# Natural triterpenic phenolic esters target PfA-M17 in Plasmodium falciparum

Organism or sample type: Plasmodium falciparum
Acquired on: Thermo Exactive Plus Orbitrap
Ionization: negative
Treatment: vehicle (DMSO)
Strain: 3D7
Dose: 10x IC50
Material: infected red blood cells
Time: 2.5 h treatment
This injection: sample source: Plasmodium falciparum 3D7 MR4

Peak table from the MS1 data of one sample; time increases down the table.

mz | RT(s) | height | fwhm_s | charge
277.180 | 1220 | 5.0e5 | 9 | -
410.302 | 1221 | 8.2e5 | 5 | -
398.254 | 1221 | 3.9e6 | 10 | -
334.238 | 1221 | 1.5e6 | 12 | 1
329.244 | 1221 | 1.2e6 | 7 | 1
433.247 | 1221 | 9.8e5 | 6 | -
435.286 | 1222 | 2.4e6 | 8 | 1
443.385 | 1222 | 7.1e5 | 6 | 1
378.337 | 1222 | 5.5e5 | 6 | -
466.364 | 1222 | 1.5e6 | 5 | 1
331.260 | 1222 | 8.4e5 | 5 | -
434.290 | 1222 | 6.6e5 | 6 | -
297.254 | 1223 | 4.4e6 | 4 | 1
333.231 | 1223 | 3.6e6 | 4 | -
335.228 | 1223 | 1.2e6 | 4 | 1
415.353 | 1223 | 5.6e5 | 6 | -
332.223 | 1224 | 4.0e6 | 8 | 1
340.212 | 1224 | 2.1e6 | 13 | 1
461.302 | 1224 | 1.4e6 | 10 | 1
368.199 | 1224 | 6.5e5 | 4 | -
469.437 | 1224 | 6.2e5 | 11 | -
473.399 | 1224 | 5.1e5 | 58 | -
375.241 | 1224 | 1.7e6 | 4 | 1
479.312 | 1224 | 9.0e5 | 27 | 1
297.152 | 1224 | 7.1e5 | 7 | -
262.181 | 1225 | 3.7e6 | 5 | 1
465.296 | 1225 | 1.5e6 | 6 | 1
308.223 | 1225 | 1.2e6 | 8 | 1
279.244 | 1225 | 7.7e5 | 5 | -
407.280 | 1225 | 6.2e5 | 4 | -
437.338 | 1225 | 2.5e6 | 6 | 1
288.218 | 1225 | 1.0e6 | 10 | -
568.469 | 1225 | 7.0e5 | 3 | -
364.260 | 1225 | 5.5e5 | 5 | -
449.338 | 1225 | 5.2e5 | 16 | -
263.165 | 1226 | 2.1e6 | 11 | 1
624.495 | 1226 | 8.7e5 | 5 | 1
610.479 | 1226 | 8.4e5 | 4 | 1
640.490 | 1226 | 8.0e5 | 4 | 1
323.270 | 1226 | 6.0e5 | 13 | -
570.448 | 1226 | 9.2e5 | 4 | 1
265.180 | 1226 | 5.5e5 | 8 | -
553.422 | 1226 | 5.2e5 | 5 | -
376.232 | 1227 | 2.5e6 | 5 | -
375.235 | 1227 | 1.2e6 | 5 | -
400.270 | 1227 | 7.0e5 | 8 | -
331.228 | 1227 | 6.4e5 | 4 | -
414.333 | 1228 | 2.4e6 | 6 | 1
347.233 | 1228 | 9.8e5 | 6 | 1
354.312 | 1228 | 8.6e5 | 6 | -
390.289 | 1229 | 8.2e5 | 6 | -
343.296 | 1229 | 3.3e6 | 5 | 1
368.244 | 1229 | 3.0e6 | 6 | 1
267.207 | 1230 | 3.2e6 | 7 | 1
397.307 | 1230 | 3.8e6 | 6 | 1
425.338 | 1230 | 3.7e6 | 5 | 1
407.291 | 1230 | 2.6e6 | 6 | 1
375.265 | 1230 | 2.6e6 | 7 | 1
250.181 | 1230 | 1.5e6 | 12 | 1
393.348 | 1230 | 1.2e6 | 5 | 1
373.262 | 1230 | 1.1e6 | 5 | 1
467.312 | 1230 | 1.1e6 | 8 | 1
336.254 | 1230 | 9.5e5 | 36 | -
427.236 | 1230 | 5.5e5 | 5 | -
457.290 | 1230 | 5.4e5 | 5 | -
340.249 | 1231 | 4.2e6 | 11 | 1
414.297 | 1231 | 2.0e6 | 7 | 1
371.327 | 1231 | 9.6e5 | 5 | -
428.265 | 1231 | 6.3e5 | 7 | -
401.257 | 1231 | 8.6e5 | 7 | -
279.232 | 1231 | 7.9e5 | 10 | 1
447.307 | 1231 | 7.0e5 | 7 | -
320.199 | 1231 | 5.5e5 | 4 | -
365.280 | 1232 | 2.8e6 | 6 | 1
320.223 | 1232 | 1.9e6 | 6 | 1
346.202 | 1232 | 7.7e5 | 7 | -
321.218 | 1232 | 6.1e5 | 6 | -
302.233 | 1233 | 3.5e6 | 5 | 1
298.238 | 1233 | 1.4e6 | 7 | 1
346.239 | 1233 | 5.1e5 | 7 | -
676.162 | 1234 | 6.3e5 | 9 | 1
535.375 | 1234 | 6.3e5 | 6 | 1
523.375 | 1234 | 4.0e6 | 5 | 1
307.239 | 1234 | 1.1e6 | 6 | -
281.223 | 1234 | 7.4e5 | 9 | -
389.281 | 1235 | 7.4e5 | 6 | 1
349.249 | 1235 | 2.8e6 | 6 | 1
422.291 | 1235 | 1.0e6 | 12 | 1
405.312 | 1235 | 5.4e5 | 30 | -
346.259 | 1236 | 4.3e6 | 5 | 1
455.385 | 1236 | 3.6e6 | 6 | 1
416.265 | 1236 | 1.4e6 | 7 | 1
254.249 | 1236 | 9.5e5 | 5 | -
477.333 | 1236 | 9.1e5 | 7 | 1
269.212 | 1236 | 8.7e5 | 5 | -
366.264 | 1236 | 7.3e5 | 24 | -
431.312 | 1236 | 5.8e5 | 7 | -
410.291 | 1236 | 5.4e5 | 7 | -
419.291 | 1237 | 1.8e6 | 20 | 1
471.380 | 1237 | 1.1e6 | 7 | 1
